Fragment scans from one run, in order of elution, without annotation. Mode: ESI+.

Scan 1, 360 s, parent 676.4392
peaks <- data.frame(peak_mz = c(359.220, 361.232, 231.097, 341.209, 363.252, 362.305, 360.227, 342.204, 340.225, 362.226, 190.095, 343.221, 358.201, 357.199, 247.136, 127.116, 303.199, 516.153, 151.074, 177.027, 191.045, 251.132, 322.199, 563.320, 232.107, 233.148, 239.138, 375.192, 511.794, 356.198, 384.085, 432.087, 259.204, 262.144, 417.233, 479.296),
  abundance = c(999, 331, 273, 199, 191, 160, 159, 133, 124, 117, 110, 105, 87, 86, 78, 77, 75, 74, 73, 73, 71, 69, 69, 69, 67, 67, 67, 67, 67, 66, 66, 65, 63, 63, 63, 63))

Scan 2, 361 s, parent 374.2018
peaks <- data.frame(peak_mz = c(263.092, 372.294, 302.209, 160.826, 233.068, 137.042, 326.102, 191.036, 363.204, 215.074, 217.116, 225.169, 232.112, 319.234, 343.704, 193.050, 197.100, 219.070, 169.945, 196.098, 217.051, 279.122, 293.168, 295.325, 137.063, 184.045, 252.139, 355.200, 193.108, 226.195, 281.151, 334.275, 105.070, 153.016, 189.110, 221.075),
  abundance = c(999, 948, 783, 669, 659, 567, 556, 525, 525, 515, 515, 515, 515, 515, 515, 505, 505, 505, 484, 484, 484, 484, 474, 474, 464, 464, 464, 464, 453, 453, 453, 453, 443, 432, 432, 432))

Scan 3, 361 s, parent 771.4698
peaks <- data.frame(peak_mz = c(340.225, 359.224, 680.403, 352.228, 162.058, 729.810, 455.312, 425.986, 314.349, 193.047, 356.217, 517.212, 231.136, 375.202, 361.261, 433.346, 188.104, 252.974, 309.064, 357.179, 653.404, 225.070, 277.104, 418.208, 236.126, 297.052, 425.214, 484.267, 207.136, 688.379, 367.148, 499.758, 594.444, 195.146, 322.124, 329.167),
  abundance = c(999, 922, 871, 832, 807, 769, 730, 692, 679, 666, 666, 666, 627, 627, 615, 602, 589, 589, 589, 589, 589, 576, 576, 576, 564, 564, 564, 564, 551, 551, 538, 538, 538, 525, 525, 525))

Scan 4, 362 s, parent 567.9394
peaks <- data.frame(peak_mz = c(565.954, 495.998, 531.972, 203.991, 533.971, 494.000, 532.961, 142.078, 497.996, 168.020, 274.015, 460.004, 112.021, 144.929, 497.004, 201.997, 175.148, 187.117, 529.981, 492.095, 279.113, 177.055, 358.188, 479.244, 148.051, 187.025, 245.047, 397.168, 106.076, 147.041, 236.040, 327.024, 564.355, 147.118, 209.135, 205.093),
  abundance = c(999, 553, 502, 380, 346, 287, 193, 190, 190, 187, 184, 173, 170, 170, 170, 167, 165, 156, 156, 154, 151, 145, 142, 142, 140, 140, 140, 140, 137, 137, 137, 137, 137, 134, 134, 131))

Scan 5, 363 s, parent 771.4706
peaks <- data.frame(peak_mz = c(374.211, 441.296, 420.241, 769.451, 432.162, 145.101, 192.108, 350.176, 419.247, 545.080, 424.287, 227.088, 230.046, 372.185, 214.059, 302.891, 383.228, 603.186, 617.238, 167.075, 187.115, 189.924, 421.231, 483.224, 359.194, 368.068, 376.200, 419.184, 499.123, 599.804, 245.119, 273.163, 351.224, 387.247, 420.283, 565.959),
  abundance = c(999, 985, 970, 885, 813, 757, 699, 699, 699, 699, 685, 656, 656, 656, 642, 642, 642, 642, 642, 628, 628, 628, 628, 628, 614, 614, 614, 614, 614, 614, 600, 600, 600, 600, 600, 600))

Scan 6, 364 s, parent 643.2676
peaks <- data.frame(peak_mz = c(531.328, 641.256, 532.330, 611.249, 613.252, 640.413, 529.309, 567.956, 641.407, 374.204, 639.405, 485.170, 563.350, 640.253, 375.207, 151.070, 175.111, 627.262, 614.258, 461.298, 359.214, 553.197, 529.355, 337.197, 494.007, 568.948, 626.280, 135.126, 235.127, 109.102, 199.761, 173.110, 401.109, 121.105, 337.156, 495.003),
  abundance = c(999, 812, 611, 382, 368, 357, 310, 282, 282, 279, 248, 240, 237, 237, 229, 207, 207, 204, 195, 193, 190, 190, 187, 184, 184, 181, 179, 170, 167, 165, 162, 159, 159, 153, 153, 153))

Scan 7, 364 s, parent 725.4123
peaks <- data.frame(peak_mz = c(374.210, 375.211, 376.214, 358.173, 223.108, 546.250, 385.230, 387.243, 390.181, 356.205, 209.063, 261.053, 657.257, 371.237, 722.499, 330.834, 182.131, 547.975, 213.056, 610.664, 709.405, 316.172, 114.045, 181.087, 351.019, 195.042, 147.114, 175.066, 357.695, 372.192, 619.480, 189.088, 214.053, 290.163, 348.261, 407.187),
  abundance = c(999, 339, 57, 23, 22, 20, 19, 19, 19, 17, 17, 16, 16, 15, 15, 15, 15, 15, 15, 15, 14, 14, 14, 14, 14, 14, 13, 13, 13, 13, 13, 13, 13, 13, 13, 13))

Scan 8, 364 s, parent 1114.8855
peaks <- data.frame(peak_mz = c(567.951, 569.947, 571.945, 565.952, 531.972, 495.999, 570.951, 533.971, 568.954, 529.974, 497.994, 494.000, 572.951, 566.955, 532.975, 573.945, 535.969, 495.001, 496.998, 534.978, 530.980, 436.048, 498.995, 309.981, 363.007, 438.046, 112.020, 372.065, 273.001, 327.026, 574.943, 203.992, 300.016, 201.996, 308.978, 408.038),
  abundance = c(999, 843, 334, 329, 309, 174, 165, 151, 150, 140, 124, 111, 84, 83, 75, 73, 68, 42, 41, 41, 32, 27, 27, 20, 19, 19, 18, 17, 14, 14, 14, 14, 13, 12, 12, 12))

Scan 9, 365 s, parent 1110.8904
peaks <- data.frame(peak_mz = c(567.952, 569.947, 565.953, 531.975, 529.977, 494.000, 495.997, 568.952, 533.970, 566.956, 571.946, 570.951, 497.992, 497.001, 530.986, 534.972, 532.981, 436.038, 310.972, 112.022, 535.963, 572.946, 495.003, 573.940, 308.980, 361.003, 333.993, 309.988, 273.000, 400.062, 325.029, 298.014, 299.021, 535.767, 372.078, 374.058),
  abundance = c(999, 622, 622, 306, 236, 180, 167, 139, 134, 129, 126, 94, 70, 66, 44, 36, 35, 31, 27, 27, 26, 24, 22, 22, 18, 18, 17, 16, 15, 14, 14, 13, 12, 12, 11, 10))

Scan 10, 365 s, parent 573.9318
peaks <- data.frame(peak_mz = c(571.945, 570.950, 497.993, 533.971, 535.965, 499.003, 205.989, 168.013, 534.973, 203.996, 326.033, 499.994, 272.016, 299.028, 537.970, 301.027, 536.975, 167.021, 171.001, 353.207, 150.050, 569.946, 314.165, 165.048, 166.020, 367.095, 497.009, 214.109, 134.062, 199.083, 232.036, 263.022, 493.164, 413.335, 495.995, 114.017),
  abundance = c(999, 270, 168, 141, 134, 74, 72, 70, 66, 60, 57, 57, 50, 46, 44, 42, 41, 40, 40, 38, 37, 37, 36, 36, 35, 35, 35, 35, 34, 34, 34, 34, 33, 32, 32, 31))

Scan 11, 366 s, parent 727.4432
peaks <- data.frame(peak_mz = c(374.208, 375.217, 387.241, 376.279, 56.978, 389.206, 258.122, 234.072, 568.429, 112.991, 478.204, 195.034, 527.141, 362.124, 715.344, 261.014, 407.267, 271.109, 291.174, 393.263, 666.026, 266.071, 549.975, 139.039, 179.143, 211.039, 226.258, 284.072, 149.095, 277.151, 439.283, 496.010, 592.290, 651.275, 717.832, 364.176),
  abundance = c(999, 426, 283, 241, 213, 206, 203, 196, 182, 178, 178, 171, 171, 168, 164, 161, 161, 157, 157, 157, 157, 154, 154, 150, 150, 150, 150, 150, 147, 147, 147, 147, 147, 147, 147, 143))

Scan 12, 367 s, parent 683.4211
peaks <- data.frame(peak_mz = c(374.214, 347.144, 375.205, 151.079, 257.100, 180.098, 225.115, 337.231, 642.981, 681.867, 166.122, 389.267, 352.198, 171.092, 201.998, 213.172, 325.211, 488.235, 297.024, 152.072, 299.038, 221.120, 315.171, 359.218, 399.190, 499.233, 577.117, 157.100, 382.262, 666.714, 249.136, 491.256, 649.290, 305.143, 336.185, 336.227),
  abundance = c(999, 641, 641, 630, 630, 608, 597, 586, 586, 586, 575, 543, 532, 521, 510, 510, 510, 510, 500, 488, 478, 467, 467, 467, 467, 467, 467, 456, 456, 456, 445, 445, 445, 434, 434, 434))

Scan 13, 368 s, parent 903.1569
peaks <- data.frame(peak_mz = c(358.214, 359.217, 567.951, 569.947, 565.953, 496.000, 571.943, 531.977, 533.971, 529.974, 568.956, 493.999, 360.227, 361.229, 589.373, 570.950, 530.977, 363.251, 497.997, 494.999, 362.209, 496.997, 308.976, 566.955, 535.969, 112.021, 312.970, 357.883, 300.011, 364.293, 534.972, 358.161, 329.012, 191.062, 304.105, 363.005),
  abundance = c(999, 301, 294, 258, 181, 135, 89, 88, 84, 77, 62, 60, 56, 45, 43, 43, 42, 38, 37, 33, 31, 29, 28, 27, 26, 24, 20, 20, 19, 19, 18, 18, 17, 16, 16, 16))

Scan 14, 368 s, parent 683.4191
peaks <- data.frame(peak_mz = c(265.108, 358.209, 374.205, 324.232, 376.192, 603.343, 219.142, 662.251, 273.136, 180.151, 169.103, 361.000, 167.150, 267.182, 269.190, 336.221, 368.145, 271.097, 351.201, 491.318, 127.040, 323.004, 149.092, 215.085, 331.153, 337.240, 379.291, 525.775, 668.404, 277.078, 382.236, 546.363, 110.971, 287.159, 367.117, 387.253),
  abundance = c(999, 797, 752, 718, 629, 629, 618, 595, 584, 573, 561, 561, 550, 550, 550, 550, 550, 539, 539, 539, 528, 528, 516, 516, 516, 516, 516, 516, 516, 505, 505, 505, 494, 494, 494, 494))

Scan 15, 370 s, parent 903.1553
peaks <- data.frame(peak_mz = c(358.213, 359.218, 567.946, 569.946, 565.954, 571.946, 529.978, 495.997, 568.951, 531.973, 360.221, 566.964, 533.975, 498.000, 494.000, 570.944, 532.977, 361.230, 274.013, 361.002, 496.994, 234.047, 299.354, 360.259, 140.130, 518.761, 164.107, 252.926, 129.939, 531.018, 163.081, 499.008, 325.196, 329.025, 274.997, 350.374),
  abundance = c(999, 277, 259, 195, 120, 77, 71, 68, 66, 66, 61, 61, 60, 46, 43, 25, 24, 19, 18, 18, 18, 18, 17, 17, 17, 16, 16, 16, 16, 16, 15, 15, 14, 14, 14, 14))

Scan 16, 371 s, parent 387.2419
peaks <- data.frame(peak_mz = c(385.232, 191.083, 258.160, 260.162, 299.157, 349.025, 226.047, 246.120, 353.022, 165.999, 224.039, 228.046, 164.005, 196.090, 330.056, 317.172, 301.179, 183.037, 248.998, 317.040, 384.304, 252.133, 193.100, 301.279, 304.066, 351.019, 125.058, 364.184, 385.348, 88.905, 212.028, 284.112, 358.851, 97.058, 357.168, 179.068),
  abundance = c(999, 443, 328, 276, 276, 265, 262, 244, 230, 213, 206, 192, 189, 185, 185, 182, 178, 175, 171, 171, 171, 168, 164, 164, 164, 164, 161, 161, 161, 157, 157, 157, 157, 154, 154, 150))

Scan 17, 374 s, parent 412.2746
peaks <- data.frame(peak_mz = c(338.208, 412.279, 339.210, 394.271, 185.081, 337.233, 326.208, 357.167, 325.663, 351.160, 298.205, 190.072, 391.174, 199.092, 268.179, 269.197, 374.206, 175.079, 189.014, 240.140, 337.924, 347.737, 388.996, 121.064, 246.140, 168.062, 191.097, 205.153, 212.109, 279.801, 349.034, 315.222, 375.190, 98.058, 123.124, 187.027),
  abundance = c(999, 898, 270, 205, 189, 147, 146, 105, 87, 87, 85, 80, 76, 75, 75, 75, 75, 74, 72, 72, 72, 72, 72, 69, 69, 68, 68, 68, 68, 67, 67, 65, 65, 64, 64, 64))

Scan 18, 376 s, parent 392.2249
peaks <- data.frame(peak_mz = c(390.264, 376.238, 289.148, 149.029, 375.172, 387.000, 187.154, 270.135, 356.302, 372.293, 209.157, 231.143, 223.140, 307.167, 240.075, 381.247, 113.016, 352.661, 244.185, 258.119, 365.301, 143.076, 370.129, 291.120, 334.080, 338.169, 251.040, 275.084, 361.223, 107.086, 160.809, 179.081, 225.053, 280.031, 338.120, 349.034),
  abundance = c(999, 713, 706, 585, 549, 535, 485, 435, 435, 414, 406, 406, 400, 400, 392, 392, 385, 385, 378, 378, 378, 371, 371, 364, 364, 364, 357, 357, 357, 350, 350, 350, 350, 350, 350, 342))

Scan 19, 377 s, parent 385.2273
peaks <- data.frame(peak_mz = c(351.027, 191.084, 219.102, 259.129, 383.220, 226.051, 178.095, 239.058, 349.028, 105.855, 105.078, 367.219, 170.104, 217.119, 352.022, 383.299, 249.058, 319.152, 175.072, 204.065, 214.030, 223.086, 228.048, 257.218, 339.197, 125.096, 175.148, 240.075, 246.998, 169.873, 218.128, 221.057, 230.127, 253.154, 256.143, 323.029),
  abundance = c(999, 943, 707, 645, 496, 459, 422, 416, 416, 391, 335, 335, 323, 317, 317, 317, 310, 304, 298, 298, 298, 298, 298, 298, 298, 292, 292, 286, 286, 279, 279, 279, 279, 279, 279, 279))

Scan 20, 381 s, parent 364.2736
peaks <- data.frame(peak_mz = c(324.230, 325.233, 234.145, 364.277, 193.083, 342.242, 235.157, 194.086, 346.279, 345.248, 362.273, 240.192, 226.048, 165.120, 326.234, 175.069, 144.054, 288.149, 303.127, 135.110, 277.930, 247.953, 262.176, 180.996, 193.136, 229.153, 314.889, 324.390, 362.306, 125.096, 243.119, 285.143, 106.072, 164.061, 145.121, 222.145),
  abundance = c(999, 281, 210, 92, 61, 60, 54, 49, 43, 43, 39, 37, 36, 34, 32, 31, 31, 30, 30, 29, 29, 28, 28, 28, 27, 27, 27, 27, 27, 27, 27, 27, 26, 26, 25, 25))

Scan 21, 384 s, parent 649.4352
peaks <- data.frame(peak_mz = c(647.381, 337.244, 331.225, 182.123, 371.221, 647.437, 374.203, 343.217, 135.087, 647.295, 179.065, 255.169, 95.049, 171.089, 587.346, 147.084, 161.129, 208.022, 254.283, 407.227, 463.168, 336.195, 423.029, 228.051, 611.141, 125.096, 191.039, 214.176, 501.553, 611.215, 142.083, 229.153, 249.130, 277.071, 312.115, 478.094),
  abundance = c(999, 804, 642, 601, 561, 545, 520, 512, 471, 471, 455, 447, 439, 439, 431, 423, 414, 414, 414, 414, 414, 406, 406, 398, 398, 382, 382, 382, 382, 382, 374, 374, 374, 374, 374, 374))

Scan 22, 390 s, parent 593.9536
peaks <- data.frame(peak_mz = c(591.973, 522.017, 524.010, 557.989, 520.018, 276.119, 166.019, 470.265, 469.258, 523.013, 559.985, 521.042, 556.006, 521.009, 349.064, 339.078, 437.060, 288.109, 286.021, 209.155, 333.155, 426.966, 135.052, 534.027, 590.361, 263.148, 414.991, 531.353, 456.302, 175.026, 365.104, 432.154, 515.566, 547.225, 153.090, 173.076),
  abundance = c(999, 602, 481, 423, 419, 379, 340, 338, 298, 282, 240, 203, 203, 185, 139, 131, 129, 125, 111, 107, 107, 107, 105, 105, 105, 103, 103, 101, 99, 97, 97, 97, 97, 97, 95, 95))

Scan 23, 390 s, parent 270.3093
peaks <- data.frame(peak_mz = c(127.150, 241.107, 109.105, 211.062, 218.108, 125.033, 173.139, 246.055, 223.078, 202.037, 128.893, 133.029, 148.815, 191.183, 195.057, 209.194),
  abundance = c(999, 982, 929, 929, 929, 876, 824, 824, 806, 788, 771, 736, 718, 701, 649, 649))

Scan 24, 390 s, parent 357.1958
peaks <- data.frame(peak_mz = c(151.035, 231.097, 191.067, 204.071, 275.127, 208.085, 195.093, 255.119, 138.062, 239.179, 131.048, 273.156, 98.971, 123.874, 141.164, 220.077, 239.059, 270.141, 258.113, 273.074, 277.084, 183.075, 196.126, 285.190, 319.220, 192.108, 355.294, 152.040, 161.097, 212.089, 152.996, 155.074, 245.097, 197.014, 291.205, 300.233),
  abundance = c(999, 642, 553, 553, 544, 496, 479, 447, 439, 439, 430, 422, 414, 414, 406, 398, 398, 390, 374, 374, 374, 365, 365, 365, 365, 357, 357, 349, 349, 349, 341, 341, 341, 333, 333, 333))

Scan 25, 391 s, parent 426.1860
peaks <- data.frame(peak_mz = c(407.323, 360.227, 148.047, 217.092, 386.989, 191.003, 375.185, 292.207, 135.115, 205.227, 265.166, 283.191, 223.158, 351.179, 377.235, 309.183, 370.677, 205.016, 225.133, 226.051, 260.083, 339.103, 197.064, 341.137, 131.046, 293.249, 385.159, 411.245, 98.993, 191.036, 303.196, 337.873, 245.044, 303.082, 321.193, 364.860),
  abundance = c(999, 797, 734, 734, 721, 696, 683, 670, 632, 632, 620, 607, 582, 582, 582, 569, 569, 557, 557, 557, 557, 557, 544, 544, 531, 531, 531, 531, 519, 519, 519, 519, 506, 506, 506, 506))

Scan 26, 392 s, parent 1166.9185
peaks <- data.frame(peak_mz = c(593.966, 595.963, 597.960, 591.969, 594.968, 596.967, 557.988, 559.986, 592.973, 555.992, 520.017, 522.011, 599.959, 598.963, 524.010, 558.990, 560.988, 561.978, 498.036, 557.001, 521.019, 600.963, 500.030, 563.983, 501.032, 596.907, 523.006, 339.069, 562.973, 536.006, 464.066, 594.068, 463.061, 503.022, 383.769, 434.058),
  abundance = c(999, 981, 469, 370, 232, 187, 177, 162, 144, 106, 84, 84, 82, 79, 70, 66, 48, 42, 36, 35, 34, 26, 26, 24, 22, 19, 17, 15, 14, 14, 13, 13, 13, 12, 12, 12))

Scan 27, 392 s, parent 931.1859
peaks <- data.frame(peak_mz = c(593.967, 595.960, 591.966, 597.963, 594.969, 360.231, 522.011, 520.018, 557.988, 596.966, 559.990, 592.974, 555.990, 361.236, 521.025, 357.209, 561.991, 524.010, 598.962, 599.960, 560.981, 556.996, 523.007, 138.038, 347.980, 591.255, 428.214, 526.005, 533.953, 434.053, 438.065, 480.940, 562.975, 269.125, 504.093, 553.645),
  abundance = c(999, 975, 738, 417, 342, 288, 286, 281, 268, 200, 198, 190, 154, 143, 134, 119, 112, 97, 89, 82, 77, 73, 70, 66, 65, 63, 59, 59, 59, 54, 51, 51, 51, 50, 50, 50))

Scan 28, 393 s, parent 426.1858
peaks <- data.frame(peak_mz = c(187.153, 407.329, 327.228, 70.939, 280.151, 267.173, 145.105, 378.191, 251.126, 157.068, 325.254, 262.228, 397.057, 239.179, 245.172, 411.160, 135.078, 193.102, 141.069, 192.001, 319.269, 324.228, 95.086, 247.061, 329.247, 189.129, 202.069, 223.036, 228.130, 295.168, 356.262, 373.837, 380.313, 387.017, 181.101, 230.109),
  abundance = c(999, 983, 893, 863, 863, 848, 832, 832, 817, 772, 772, 756, 756, 726, 726, 726, 696, 696, 681, 681, 666, 666, 651, 651, 651, 635, 635, 635, 635, 635, 635, 635, 635, 635, 620, 620))

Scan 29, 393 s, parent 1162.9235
peaks <- data.frame(peak_mz = c(593.967, 595.965, 591.970, 597.959, 594.968, 557.990, 555.993, 592.971, 596.964, 522.013, 559.987, 520.015, 598.966, 558.994, 556.995, 524.004, 502.025, 589.373, 599.960, 498.032, 462.061, 561.986, 521.024, 500.034, 523.011, 560.989, 562.989, 522.430),
  abundance = c(999, 644, 525, 174, 168, 165, 116, 109, 91, 72, 53, 51, 39, 29, 27, 20, 17, 17, 15, 15, 14, 13, 13, 13, 11, 11, 11, 10))

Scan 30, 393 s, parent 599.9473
peaks <- data.frame(peak_mz = c(597.963, 596.968, 599.955, 524.009, 561.988, 525.014, 526.008, 466.051, 560.981, 135.081, 523.016, 559.985, 170.013, 598.279, 562.987, 595.970, 597.241, 501.314, 168.016, 522.016, 563.986, 131.084, 165.136, 463.046, 552.157, 107.051, 247.014, 500.032, 175.028, 177.088, 235.078, 378.253, 387.001, 401.105, 581.219, 156.831),
  abundance = c(999, 320, 316, 153, 82, 68, 65, 60, 60, 59, 53, 51, 50, 48, 44, 44, 43, 42, 41, 39, 39, 38, 38, 38, 38, 36, 36, 36, 35, 35, 35, 34, 34, 34, 34, 34))

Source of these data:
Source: Cyanobacteria
Acquired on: maXis
Preparation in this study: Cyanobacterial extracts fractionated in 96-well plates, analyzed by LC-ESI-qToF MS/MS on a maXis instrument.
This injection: method: LC-ESI-qToF MS/MS, maXis
Title: Cyanobacteria
